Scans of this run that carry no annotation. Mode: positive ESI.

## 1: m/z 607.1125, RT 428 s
605.5112 13
425.3147 13
291.2171 18
290.1589 6
262.1979 6
233.1719 30
231.1570 6
215.1610 6
195.1480 11
176.1352 8
175.1313 62
166.1264 22
157.1183 9
137.1053 40
118.0933 11
117.0881 100
115.0713 12
108.0811 48
101.0948 12
99.0757 23
88.0430 6
87.0403 13

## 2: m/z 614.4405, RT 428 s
563.3681 11
505.3349 13
447.2976 22
389.2552 12
284.2677 14
283.2639 100
244.1649 13
233.1731 25
215.1505 24
206.1384 15
195.8037 17
195.1471 10
186.1230 15
175.1285 29
166.1236 17
157.1187 14
137.1042 37
117.0882 35
115.0728 20
108.0826 28
99.0794 11
87.0407 18

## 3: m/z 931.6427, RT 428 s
931.6401 100
929.6634 16
929.1638 8
928.6326 1
928.1677 2
912.6411 2
854.5944 1
853.5857 1
737.5053 4
680.4631 2
679.4690 2
621.4182 3
505.3370 1
418.2958 2
389.2549 3
331.2096 1
313.2003 1
273.1867 1
233.1790 2
215.1398 2
175.1331 2
117.0890 1

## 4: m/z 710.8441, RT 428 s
708.5832 46
707.5797 100
563.3777 3
506.3368 4
447.3008 3
366.1405 10
365.1385 25
291.2137 3
253.8496 3
233.1755 9
224.1685 4
215.8195 3
215.1502 5
195.8034 4
195.1539 6
175.1313 8
166.1283 6
137.1047 8
117.0871 6
108.0816 9
101.0910 3
87.0413 3

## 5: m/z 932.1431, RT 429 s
932.1443 100
930.1671 11
929.6649 18
929.1661 13
795.5347 2
737.5059 2
680.4765 1
679.4537 2
621.4198 2
563.3728 3
505.3328 3
429.2758 2
389.2653 2
331.2239 2
313.2002 1
273.1884 2
244.1656 2
215.1428 2
186.1245 3
175.1307 3
117.0870 2
99.0750 2

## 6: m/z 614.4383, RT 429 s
447.2869 20
389.2507 17
291.2195 15
284.2682 24
283.2661 100
244.1675 15
235.1724 12
234.8322 13
233.1742 30
215.1487 38
206.1414 18
195.8034 35
195.1475 16
186.1211 27
175.1341 34
166.1268 27
157.1037 18
137.1056 30
117.0885 36
108.0829 67
87.0384 18
81.0272 11

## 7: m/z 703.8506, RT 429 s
541.3945 13
426.3122 9
407.3090 9
366.1377 13
365.1368 100
311.2952 11
309.2803 50
291.2152 22
283.2604 13
251.1886 9
233.1738 45
176.1349 12
175.1305 92
166.1251 13
157.1196 14
137.1047 42
117.0883 79
115.0732 43
108.0841 43
101.0926 15
99.0762 16
87.0407 9

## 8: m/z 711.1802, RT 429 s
709.6514 5
709.5822 27
708.5802 74
707.5777 100
707.4979 6
621.3989 5
447.2971 8
366.1430 9
365.1337 28
279.2002 4
273.1967 5
233.1756 18
215.1575 6
175.1319 9
166.1272 13
157.1222 8
137.1046 10
117.0890 25
115.0736 5
108.0838 9
99.0764 5
87.0396 6

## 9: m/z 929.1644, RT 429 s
929.1550 100
912.6190 19
854.5656 19
796.5557 22
795.5422 41
737.5021 23
679.4473 25
622.4187 15
621.4243 24
563.3762 19
505.3372 30
447.2968 21
389.2636 27
314.2071 15
313.2001 14
273.1851 20
244.1653 24
215.1431 18
206.1384 16
186.1207 21
117.0917 17
99.0740 16

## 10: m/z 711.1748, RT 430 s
709.5809 28
708.5826 85
707.5786 100
448.2891 7
366.1396 13
365.1405 28
291.2182 8
273.1892 14
244.1644 15
233.1726 23
215.1498 12
195.8038 7
195.1472 9
175.1320 22
166.1263 22
157.1217 8
137.1060 13
117.0884 40
108.0819 16
101.0918 8
99.0772 9
87.0396 10

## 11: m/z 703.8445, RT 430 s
701.5140 9
483.3578 15
366.1509 19
365.1370 100
310.2832 24
309.2777 51
291.2170 24
234.1740 17
233.1747 56
231.1632 9
215.1682 19
204.1575 10
175.1314 69
166.1262 43
159.1374 15
157.1194 27
137.1049 15
117.0885 78
115.0736 43
108.0836 41
99.0786 29
87.0386 12

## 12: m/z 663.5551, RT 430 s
663.5540 100
661.5028 2
648.5509 2
607.4423 3
607.3967 3
423.4312 2
413.3960 2
409.3334 3
371.1171 2
365.1367 3
365.0615 3
313.3041 3
309.2801 4
297.1845 2
284.2584 2
283.2606 7
256.2213 2
255.2331 3
241.2219 2
168.0562 3
135.1157 3
125.0573 3

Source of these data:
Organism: Homo sapiens
Acquired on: maXis
Run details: clinical group: healthy; material: skin
Dataset: DrugMetabolism
MassIVE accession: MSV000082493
